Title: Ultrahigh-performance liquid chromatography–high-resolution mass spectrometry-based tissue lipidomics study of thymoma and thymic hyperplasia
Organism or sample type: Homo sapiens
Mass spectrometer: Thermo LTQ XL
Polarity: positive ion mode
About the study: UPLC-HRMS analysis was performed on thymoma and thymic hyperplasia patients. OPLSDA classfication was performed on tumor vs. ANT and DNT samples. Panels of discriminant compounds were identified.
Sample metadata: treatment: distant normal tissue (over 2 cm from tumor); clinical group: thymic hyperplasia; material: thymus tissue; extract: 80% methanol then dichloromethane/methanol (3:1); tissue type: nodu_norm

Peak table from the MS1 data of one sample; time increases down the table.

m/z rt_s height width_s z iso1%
890.526 529 5.0e3 14 - -
538.537 529 4.2e3 9 - -
734.313 529 4.0e3 13 2 134
539.507 529 3.0e3 7 - -
938.508 529 3.0e3 14 - -
756.548 530 2.9e4 13 1 44
850.534 530 2.1e4 11 1 38
183.645 530 1.4e4 19 - -
730.539 530 5.7e3 17 - -
735.440 530 5.3e3 10 - -
734.839 530 5.1e3 10 - -
734.899 530 4.6e3 7 2 100
734.236 530 4.2e3 8 - -
183.770 530 4.0e3 13 - -
541.528 530 3.9e3 11 - -
1136.835 530 3.7e3 8 - -
750.597 530 3.7e3 11 - -
731.640 531 1.1e4 7 - -
183.895 531 6.2e3 19 - -
746.058 531 5.6e3 9 - -
735.433 531 5.0e3 9 - -
735.450 531 4.7e3 9 - -
735.721 531 4.6e3 8 - -
823.543 531 4.4e3 11 - -
734.915 531 4.1e3 13 2 118
802.572 531 3.6e3 16 - -
864.585 531 3.2e3 8 - -
735.505 532 1.2e4 18 - -
283.741 532 1.2e4 29 - -
734.861 532 6.5e3 6 2 60
761.518 532 5.9e3 5 - -
736.631 532 5.3e3 13 - -
734.883 532 4.5e3 8 2 81
735.690 532 4.1e3 6 - -
734.245 532 3.8e3 11 - -
734.267 532 3.5e3 8 - -
734.514 533 2.3e4 18 1 46
798.596 533 9.9e3 17 1 41
760.501 533 7.5e3 4 - -
618.133 533 4.5e3 21 - -
734.288 533 4.2e3 11 - -
736.888 533 4.2e3 14 - -
734.906 533 3.9e3 7 2 117
776.541 533 3.6e3 9 - -
241.460 533 3.5e3 20 - -
196.785 533 3.3e3 27 - -
745.564 533 3.3e3 6 - -
196.867 533 1.4e4 9 - -
734.674 533 1.3e4 12 1 35
198.738 533 9.4e3 13 - -
801.566 533 9.4e3 13 - -
734.830 533 5.4e3 18 - -
734.303 533 5.2e3 7 - -
772.522 533 4.9e3 11 1 48
735.425 533 4.4e3 10 3 67
198.732 533 3.1e3 11 - -
768.549 534 2.8e4 13 - -
734.635 534 2.0e4 18 1 39
734.650 534 1.8e4 9 1 36
734.816 534 6.2e3 12 - -
760.337 534 6.0e3 5 - -
794.947 534 5.7e3 11 - -
731.549 534 5.0e3 6 - -
890.604 534 3.4e3 14 - -
734.496 535 1.6e4 6 - -
760.408 535 7.4e3 12 3 111
848.556 535 7.1e3 17 - -
186.854 535 5.2e3 13 - -
761.719 535 4.7e3 12 - -
761.413 535 4.5e3 12 - -
890.653 535 3.5e3 12 - -
731.661 535 3.1e3 16 - -
760.544 536 4.9e4 11 1 62
761.544 536 2.2e4 12 - -
761.536 536 9.9e3 10 - -
760.469 536 8.1e3 18 - -
760.417 536 7.6e3 14 3 107
759.068 536 5.3e3 10 - -
734.846 536 4.7e3 11 - -
760.658 537 1.8e4 8 1 48
761.626 537 1.6e4 7 - -
760.494 537 1.5e4 14 1 60
769.553 537 1.4e4 13 - -
735.614 537 1.1e4 20 - -
198.743 537 8.9e3 17 - -
760.452 537 7.3e3 17 2 49
190.399 537 6.8e3 16 - -
760.322 537 5.8e3 7 2 94
760.841 537 5.7e3 13 - -
429.260 537 5.7e3 32 - -
760.268 537 5.1e3 8 - -
760.785 537 4.7e3 16 - -
763.027 537 3.9e3 16 - -
760.898 537 3.2e3 6 - -
315.372 537 3.2e3 13 - -
876.550 538 1.7e4 16 1 41
763.609 538 1.1e4 11 1 40
761.694 538 6.5e3 12 - -
794.965 538 6.1e3 10 - -
965.830 538 4.7e3 23 - -
